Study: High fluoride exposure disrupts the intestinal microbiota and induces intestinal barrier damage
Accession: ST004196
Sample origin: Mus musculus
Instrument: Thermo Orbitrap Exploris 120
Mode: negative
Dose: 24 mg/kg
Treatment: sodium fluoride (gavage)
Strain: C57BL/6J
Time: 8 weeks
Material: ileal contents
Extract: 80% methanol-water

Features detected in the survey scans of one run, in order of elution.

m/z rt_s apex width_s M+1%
332.0983 68 3.8e5 2 -
308.0805 68 3.7e5 3 -
188.0924 68 3.6e5 3 -
130.0871 68 2.6e6 3 6
255.9596 68 9.8e5 3 -
215.1033 68 9.2e5 3 10
576.2817 68 9.0e5 2 33
284.0249 68 7.2e5 4 -
351.0769 68 6.7e5 2 -
257.9566 68 6.1e5 3 -
112.9370 68 5.1e5 35 -
274.0218 68 4.5e5 5 -
361.1057 68 3.1e6 3 20
265.9883 68 2.1e6 3 9
491.1931 68 1.8e6 3 20
205.0714 68 1.4e6 3 10
406.1035 68 1.2e6 4 22
217.0294 68 9.1e5 4 -
541.1584 68 5.3e5 4 27
213.0513 68 3.9e5 3 -
384.0927 68 3.8e5 10 -
235.0718 69 1.3e6 3 19
125.0354 69 7.5e5 3 -
133.0503 69 7.1e5 3 -
392.1122 69 6.3e5 3 20
360.0980 69 6.0e5 4 -
273.1451 69 5.7e5 4 -
605.2778 69 5.5e5 3 -
427.1447 69 4.9e5 5 -
232.0822 69 4.5e5 3 -
242.0513 69 3.9e5 6 -
230.1141 69 1.5e6 3 10
201.1240 69 1.0e6 3 8
191.0557 69 5.6e5 3 -
249.0976 69 4.2e5 3 -
325.1067 69 2.0e6 4 13
237.0910 69 1.2e6 3 -
313.0784 69 7.1e5 3 -
96.9599 70 2.4e6 10 -
173.0452 70 1.6e6 4 8
